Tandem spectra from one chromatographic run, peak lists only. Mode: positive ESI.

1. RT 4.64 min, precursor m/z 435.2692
435.271 100
245.146 12
433.260 11
213.134 10
159.119 9
276.157 9
157.103 8
189.108 8
139.085 8
273.130 7
228.126 7
232.104 7
95.086 7
233.152 7
307.160 7
317.173 7
319.152 7
124.083 7
321.176 7
227.156 6
251.142 6
135.077 6
209.124 6
212.077 6
227.129 6
319.191 6
382.269 6
235.072 6
291.185 6
379.234 6
400.178 6
150.091 6
177.096 6
205.168 6
236.155 6
247.166 6

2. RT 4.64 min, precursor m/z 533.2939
369.226 100
419.240 97
184.071 76
375.184 64
355.208 62
531.284 62
189.121 59
243.135 56
403.156 56
291.124 55
379.203 55
171.100 53
317.159 52
337.196 52
349.195 52
143.111 48
177.070 48
274.158 48
137.131 47
107.049 45
121.067 45
125.094 45
149.078 45
213.119 45
227.057 45
275.155 45
293.173 45
307.111 45
333.170 45
393.715 45
461.157 45
172.104 44
205.125 44
212.132 44
257.155 44
335.180 44

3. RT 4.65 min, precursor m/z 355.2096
167.106 100
353.156 59
107.083 53
355.213 52
189.111 36
93.073 32
168.109 31
149.094 27
353.228 26
277.223 25
99.099 22
243.212 22
119.087 20
121.062 20
258.825 20
262.219 20
167.145 19
183.139 19
275.161 19
318.259 19
185.090 18
321.163 18
323.170 18
338.231 18
107.115 18
147.118 18
91.056 17
310.165 17
330.200 17
169.095 16
287.172 16
337.238 16
183.077 15
304.197 15
328.177 15
309.012 14

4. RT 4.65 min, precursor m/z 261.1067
113.058 100
261.108 84
183.104 18
255.131 13
113.040 13
253.118 12
161.124 12
227.155 12
173.138 11
213.143 11
243.110 11
247.128 10
112.981 9
185.990 9
201.095 9
233.031 9
243.224 9
244.122 9
231.108 8
115.007 8
94.042 8
230.049 7
245.072 7
184.178 5
114.063 5
245.912 4

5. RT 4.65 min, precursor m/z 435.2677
435.269 100
227.131 25
433.258 20
265.107 14
301.168 10
399.241 10
412.085 9
143.109 8
237.109 8
426.710 8
259.126 8
377.243 8
401.223 8
109.063 8
263.091 8
147.076 8
193.108 7
197.099 7
207.061 7
268.108 7
319.145 7
99.043 7
171.096 7
293.214 7
346.007 7
427.216 7
311.123 7
384.202 7
173.015 7
245.119 7
260.172 7
413.113 7
433.160 7
173.114 6
401.272 6
416.236 6

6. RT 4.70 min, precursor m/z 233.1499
233.149 100
121.102 12
169.162 12
98.976 11
218.108 11

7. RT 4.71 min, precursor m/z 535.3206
535.320 100
184.074 74
518.319 71
419.240 54
533.312 41
261.188 32
500.280 28
291.124 24
477.282 24
226.109 22
125.001 21
265.141 21
278.182 21
335.136 21
169.123 20
245.145 20
401.263 20
364.188 19
347.182 18
349.196 18
368.158 18
163.145 18
197.119 18
231.123 18
296.162 18
515.320 18
258.101 17
307.160 17
184.051 17
185.075 17
223.104 17
83.051 16
266.142 16
302.109 16
331.149 16
361.222 16

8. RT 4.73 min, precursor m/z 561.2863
227.128 100
559.321 41
543.286 35
373.184 35
397.221 34
374.206 27
415.235 26
526.268 25
277.181 23
525.268 23
188.074 22
189.116 22
416.230 22
328.199 21
176.099 20
269.153 20
319.191 20
401.215 20
199.152 20
228.130 20
335.199 20
171.097 19
558.320 19
309.177 18
443.194 18
559.224 18
205.046 17
239.160 17
545.215 17
157.845 17
233.114 17
247.088 16
277.144 16
379.215 16
393.245 16
111.082 16

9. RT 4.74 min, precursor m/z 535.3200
535.325 100
533.306 48
179.103 34
518.329 24
209.066 23
277.184 19
170.117 18
194.158 18
291.101 18
335.180 18
419.497 18
181.083 18
414.669 18
333.207 17
263.107 17
420.238 17
163.052 16
239.133 16
184.064 16
379.234 16
381.215 16
481.307 16
191.070 15
253.144 15
373.228 15
104.105 15
259.114 15
265.094 15
393.230 15
395.210 15
417.265 15
519.315 15
247.125 14
270.177 14
472.270 14
519.274 14

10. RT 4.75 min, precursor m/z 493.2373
493.241 100
491.258 29
490.304 13
225.149 12
265.097 12
428.275 11
477.303 10
99.043 9
111.084 9
343.109 9
109.061 8
141.089 8
227.132 8
271.104 8
395.266 8
81.065 8
127.082 8
143.109 8
245.072 8
408.451 8
465.246 8
183.099 8
199.115 8
207.136 8
262.148 8
200.072 7
239.093 7
249.142 7
270.173 7
491.304 7
125.094 7
179.107 7
263.120 7
286.181 7
333.182 7
347.138 7

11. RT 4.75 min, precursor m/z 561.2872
227.127 100
397.230 56
228.130 38
245.140 38
238.197 36
321.172 34
373.188 34
415.232 33
529.298 33
220.148 32
266.120 32
527.325 32
543.293 32
558.316 32
163.076 32
329.191 32
214.101 31
229.141 31
237.150 31
544.288 31
195.115 29
309.163 29
375.215 29
506.334 29
529.343 29
543.410 29
213.111 28
246.146 28
257.095 28
265.145 28
355.214 28
545.352 28
155.100 27
214.121 27
286.147 27
313.194 27

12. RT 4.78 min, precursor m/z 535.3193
535.327 100
533.308 69
184.072 64
518.319 57
519.323 38
349.201 34
475.256 34
265.108 29
309.167 28
245.146 26
231.135 25
311.200 25
121.100 25
223.134 25
294.212 24
301.190 24
408.211 24
270.180 23
278.157 23
86.097 22
177.158 22
95.089 21
125.099 21
184.052 21
219.136 21
251.133 20
326.182 20
361.162 20
275.159 20
520.267 20
259.088 19
445.289 19
355.192 18
177.128 18
218.974 18
293.116 18

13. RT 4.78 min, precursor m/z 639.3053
639.299 100
637.319 34
637.356 24
333.179 23
453.242 23
227.126 21
331.192 21
364.249 20
463.230 20
329.131 19
421.249 19
213.106 19
415.221 19
137.057 18
228.127 18
243.128 18
245.140 18
388.244 18
479.268 18
637.370 18
111.083 18
123.083 17
165.130 17
197.080 17
258.102 17
587.430 17
183.099 16
186.081 16
191.151 16
404.233 16
521.354 16
221.175 16
314.212 16
381.138 16
451.190 16
551.343 16

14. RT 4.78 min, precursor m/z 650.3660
227.127 100
255.168 92
462.270 88
486.234 88
151.042 86
630.358 82
503.274 80
647.437 78
302.169 73
359.212 73
435.237 73
145.000 71
650.358 71
147.120 67
187.054 67
217.111 67
410.177 67
535.305 67
636.407 65
153.088 63
247.132 63
283.094 63
294.235 63
337.255 63
354.138 63
233.108 61
234.070 61
299.144 61
411.226 61
441.218 61
636.804 61
218.088 59
270.177 59
329.167 59
412.208 59
184.070 57

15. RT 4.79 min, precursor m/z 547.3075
529.304 100
245.138 90
341.197 75
415.230 74
359.210 65
387.237 63
125.097 61
227.123 54
530.306 53
360.207 52
531.305 40
545.285 39
545.299 38
370.227 37
512.304 36
369.228 33
309.167 33
464.242 33
490.302 33
97.100 32
349.209 32
157.083 31
217.109 31
267.159 30
324.096 30
189.112 29
213.123 29
282.160 29
455.352 29
387.194 29
406.254 29
153.128 28
157.104 28
183.094 27
245.064 27
246.137 27

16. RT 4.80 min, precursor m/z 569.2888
569.296 100
567.309 44
227.129 37
381.190 30
123.043 27
228.130 25
567.352 22
211.100 21
225.087 20
289.134 20
445.258 20
566.364 20
143.107 19
225.126 19
333.193 19
469.224 19
263.082 18
353.213 18
395.211 18
411.250 18
481.215 18
107.087 17
195.064 17
207.141 17
209.046 17
222.089 17
267.157 17
279.157 17
307.192 17
341.091 17
180.109 16
329.138 16
382.188 16
406.250 16
85.066 16
139.034 16

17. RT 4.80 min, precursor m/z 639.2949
639.302 100
451.196 48
391.849 32
637.351 30
165.100 28
287.187 26
437.204 26
223.096 26
245.147 25
121.067 23
194.134 23
223.131 23
325.133 23
487.271 23
149.101 23
191.072 23
192.086 23
227.126 23
431.207 23
283.091 22
375.212 22
230.117 21
415.219 21
583.354 21
625.363 21
183.099 21
247.141 21
410.233 21
485.304 21
203.183 20
391.211 20
637.386 20
99.046 19
111.084 19
207.062 19
225.054 19

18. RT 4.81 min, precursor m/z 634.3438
555.325 100
347.183 91
189.094 77
227.124 74
600.318 70
415.237 67
361.166 64
419.257 60
127.134 59
184.146 57
631.323 57
634.351 57
599.374 56
121.111 53
305.185 50
159.112 49
321.152 49
405.159 49
309.147 47
324.182 47
417.257 47
600.252 47
631.429 47
379.254 46
393.181 46
397.222 46
127.049 44
291.161 44
599.317 44
317.064 43
357.222 43
365.227 43
401.240 43
558.794 43
293.130 41
323.243 41

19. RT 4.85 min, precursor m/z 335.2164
335.219 100
251.086 17
161.100 15
319.234 15
223.100 13
172.976 13
99.045 13
195.092 12
317.221 12
229.087 11
167.066 11
208.066 11
260.121 11
287.193 10
321.141 10
209.118 10
333.204 10
167.105 10
196.138 10
205.086 10
318.222 10
95.082 9
185.126 9
193.164 9
219.175 9
225.111 9
226.161 9
247.019 9
99.077 8
129.052 8
279.229 8
301.176 8
317.170 8
255.055 8
299.213 8
247.085 8

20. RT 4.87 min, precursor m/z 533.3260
373.227 100
515.323 93
387.241 81
189.117 79
335.186 76
517.326 66
81.073 65
417.221 54
159.099 53
393.220 53
167.112 51
199.152 51
223.111 51
291.118 51
183.040 50
184.075 50
151.077 49
531.241 49
531.336 49
229.142 47
232.091 47
236.131 47
500.304 47
293.154 46
305.151 46
319.192 46
355.219 46
99.079 44
143.114 44
173.115 44
187.112 44
200.134 44
251.154 44
295.227 44
369.231 44
531.286 44

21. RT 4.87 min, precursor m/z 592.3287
227.127 100
431.270 53
557.302 53
590.353 51
387.202 50
592.335 47
521.282 44
539.292 44
575.311 44
399.234 43
401.219 41
213.113 40
351.231 40
189.115 39
439.268 39
449.234 37
167.106 36
310.110 36
199.098 36
383.205 36
434.219 35
180.083 34
388.205 34
402.224 33
391.203 33
415.233 33
589.373 32
229.145 30
287.055 28
291.200 27
335.230 27
518.226 27
101.082 26
213.143 26
553.342 26
369.296 25

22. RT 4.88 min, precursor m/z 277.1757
137.134 100
204.183 82
147.116 79
212.215 79
261.160 76
96.095 71
209.153 71
115.040 63
141.092 63
186.103 63
222.204 63
223.123 63
259.130 61
124.121 55
126.088 55
173.115 53
221.187 53
240.196 50
177.166 42
261.228 39
248.220 37
165.024 26
197.156 21

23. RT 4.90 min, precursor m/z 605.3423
227.124 100
413.213 75
369.225 67
569.291 64
603.376 62
384.214 54
189.092 53
171.102 51
213.112 50
229.124 50
587.346 49
245.134 46
228.126 45
602.361 43
445.249 42
247.166 41
387.227 40
325.212 38
417.250 38
149.061 38
163.123 37
383.206 36
277.174 35
309.160 35
401.214 35
408.198 34
200.131 33
371.272 33
446.237 33
463.225 33
161.097 32
170.082 32
297.212 31
470.255 31
605.335 31
99.045 30

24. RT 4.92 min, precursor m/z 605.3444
603.378 100
369.233 79
227.130 69
417.238 62
245.138 60
97.102 56
170.117 55
125.094 53
228.134 53
189.107 49
399.219 49
569.287 49
603.311 40
365.141 39
188.127 38
213.109 38
399.193 38
403.243 38
307.145 37
173.113 36
529.312 36
309.131 35
183.098 34
305.145 34
167.073 33
543.387 33
590.317 33
277.137 32
195.100 31
208.119 31
327.206 31
365.103 31
418.234 31
553.302 31
587.476 31
271.098 30

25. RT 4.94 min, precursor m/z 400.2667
400.265 100
228.161 50
180.133 35
156.136 29
109.102 28
125.087 27
163.112 26
293.203 25
280.105 24
383.285 24
115.062 23
229.159 22
107.086 21
144.066 21
383.222 21
86.054 20
246.171 20
249.151 20
259.177 20
286.169 19
383.258 19
128.065 19
155.065 19
289.122 19
245.153 18
321.214 18
339.697 18
97.099 17
204.136 17
246.142 17
301.185 17
315.119 17
316.170 17
300.161 16
336.241 16
380.712 16

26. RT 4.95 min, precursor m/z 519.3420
517.278 100
359.236 47
517.310 41
161.106 32
227.122 31
389.179 31
312.075 30
151.039 29
254.168 29
358.667 29
361.172 29
465.272 28
171.115 27
203.153 27
227.177 27
277.169 27
472.290 27
486.078 27
166.091 26
325.232 26
178.163 26
217.143 26
397.163 26
142.112 25
209.136 25
265.094 25
305.173 25
387.237 25
335.252 24
434.250 24
480.488 24
219.147 23
285.164 23
329.129 23
335.223 23
483.325 23

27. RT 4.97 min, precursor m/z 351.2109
183.104 100
197.130 92
193.116 90
153.053 85
169.118 85
123.082 82
201.008 74
273.183 74
335.180 74
315.204 72
317.216 72
107.084 69
127.111 69
274.151 67
128.076 64
95.047 59
253.179 59
273.100 59
333.204 59
349.003 59
135.001 56
142.058 56
260.092 56
349.267 56
181.080 54
349.155 54
349.200 54
260.217 51
314.176 51
252.169 49
340.664 49
208.111 44
211.086 44
195.147 41
166.125 38
257.034 38

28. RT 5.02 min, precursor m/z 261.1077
261.111 100
113.059 55
121.104 28
114.065 24
155.085 20
113.078 19
217.124 19
243.139 19
209.152 16
215.072 12
197.976 10
246.196 4

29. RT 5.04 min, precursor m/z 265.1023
265.102 100
249.185 12
115.958 12
123.120 11
157.106 11
190.120 11
177.126 11
249.144 11
193.128 10
247.173 10
225.186 10
239.204 10
181.086 9
206.128 9
206.148 9
205.157 9
208.169 9
127.071 7
250.118 4

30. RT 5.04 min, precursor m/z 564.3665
547.345 100
561.311 70
562.354 70
369.223 64
529.342 52
321.162 51
387.237 51
529.303 50
193.139 48
189.111 46
531.336 40
561.351 40
231.120 39
245.140 36
264.165 36
313.207 36
337.105 36
387.201 35
424.185 35
151.104 34
217.195 34
357.241 34
562.259 34
227.129 33
277.148 33
397.197 33
530.331 33
171.114 32
183.115 32
217.149 32
229.127 32
351.273 32
405.263 32
545.361 32
548.348 32
99.053 31

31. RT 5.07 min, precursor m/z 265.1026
265.105 100
161.097 26
229.163 23
105.072 21
145.101 21
188.042 21
246.075 20
127.074 20
113.053 19
237.148 18
206.157 17
111.080 16
218.153 16
243.029 15
249.127 15
166.871 5

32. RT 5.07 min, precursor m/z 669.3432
669.352 100
667.328 33
227.137 30
184.075 26
655.397 23
163.121 21
437.219 21
382.188 19
481.239 19
651.365 19
119.086 18
165.126 18
173.089 18
375.267 18
135.045 18
168.113 18
251.123 18
337.226 18
398.230 18
649.369 18
143.074 17
127.076 17
238.149 17
394.214 17
409.258 17
623.393 17
221.149 16
261.128 16
271.134 16
401.160 16
405.287 16
465.251 16
479.216 16
249.143 16
324.214 16
355.211 16

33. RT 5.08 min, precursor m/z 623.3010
623.305 100
435.200 16
437.215 16
211.090 8
621.290 8
621.371 6
621.416 6
181.156 5
236.115 5
337.240 5
187.111 5
123.080 4
364.158 4
313.274 4
603.338 4
306.170 4
335.228 4
443.773 4
569.288 4
199.149 4
85.030 4
157.101 4
163.146 4
189.163 4
361.211 4
461.230 4
553.313 4
179.068 4
247.138 4
293.103 4
508.285 4
539.307 4
576.342 4
107.088 4
217.095 4
380.018 4

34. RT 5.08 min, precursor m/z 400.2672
400.267 100
300.184 46
286.167 33
228.158 27
151.113 23
382.246 22
316.164 17
211.110 16
349.182 15
144.071 15
114.055 14
127.053 14
193.119 14
153.090 13
154.119 13
173.136 13
288.179 13
114.095 13
132.062 13
166.120 13
181.996 13
303.204 13
357.270 13
363.201 13
93.070 12
246.181 12
258.172 12
242.142 12
291.192 12
381.296 12
105.068 11
125.097 11
128.069 11
245.128 11
275.198 11
282.169 11

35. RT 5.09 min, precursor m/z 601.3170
583.313 100
413.217 92
227.127 56
584.311 54
397.220 24
415.229 22
107.086 18
189.111 18
228.139 17
585.328 17
245.143 14
125.096 14
398.230 14
213.118 13
414.220 13
171.104 12
187.097 12
123.079 12
243.130 12
229.135 11
231.102 11
417.251 11
153.091 10
167.071 10
131.085 10
395.209 10
363.212 9
576.681 9
95.080 9
127.078 9
165.126 9
193.122 9
246.162 9
469.323 9
583.365 9
161.102 9

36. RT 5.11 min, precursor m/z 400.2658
400.270 100
228.161 34
154.121 30
301.188 27
180.141 26
113.097 18
243.131 18
373.224 17
259.142 16
205.111 15
316.210 15
198.158 15
172.092 14
189.114 14
246.237 14
286.175 14
287.169 14
149.132 14
357.707 14
123.109 13
155.105 13
172.133 13
241.151 13
382.289 13
223.125 12
316.167 12
173.133 12
217.113 12
226.134 12
230.161 12
272.184 12
314.120 12
320.139 12
94.064 11
111.050 11
263.068 11

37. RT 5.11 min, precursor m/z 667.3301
667.330 100
251.122 62
665.345 39
109.061 38
123.116 33
423.200 32
425.175 31
184.077 29
657.861 28
255.090 26
365.229 25
195.100 24
240.166 24
256.061 24
382.242 24
221.157 23
263.088 23
176.059 23
251.057 23
252.198 23
481.275 23
647.436 23
141.070 22
152.067 22
347.120 22
471.271 22
659.358 22
114.095 21
205.123 21
403.192 21
411.173 21
423.229 21
167.112 21
443.127 21
199.079 20
253.103 20

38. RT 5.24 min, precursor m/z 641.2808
641.284 100
227.129 79
453.178 77
245.066 39
227.058 32
605.336 32
471.197 29
228.129 28
295.144 26
621.361 25
454.191 24
182.124 23
209.095 22
149.137 21
321.654 21
127.111 20
283.080 20
639.335 20
243.131 20
265.136 20
415.167 20
589.309 20
171.100 19
302.161 19
179.105 18
187.078 18
213.099 18
277.094 18
291.127 18
383.221 18
472.157 18
591.349 18
608.205 18
331.187 18
439.228 18
605.374 18

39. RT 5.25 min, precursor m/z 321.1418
281.114 100
227.063 83
125.094 74
243.098 74
176.078 72
249.145 70
263.078 70
133.069 68
179.140 68
299.095 68
95.084 66
177.067 64
205.117 62
229.096 62
160.082 57
246.052 57
198.082 55
262.093 55
304.197 55
319.298 55
251.167 53
263.107 53
277.134 53
153.088 51
196.091 51
201.092 51
259.164 51
177.089 49
291.138 49
308.139 49
107.049 47
107.070 47
137.033 47
165.087 47
175.075 47
302.178 47

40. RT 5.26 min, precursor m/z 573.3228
227.125 100
261.111 72
93.070 56
387.202 50
291.212 48
169.085 47
555.319 41
553.299 40
571.342 38
555.352 36
357.209 35
517.232 34
317.230 32
229.075 32
253.134 32
468.240 32
280.196 31
323.206 31
397.200 31
570.301 31
95.078 30
195.078 30
414.235 30
249.161 29
332.190 29
367.223 29
405.189 29
213.116 28
237.156 28
541.352 28
157.083 27
267.161 27
279.122 27
362.172 27
413.214 27
125.108 26

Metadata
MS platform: maXis
Run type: blank
Method: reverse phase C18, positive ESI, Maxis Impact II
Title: Lululemon clothes study
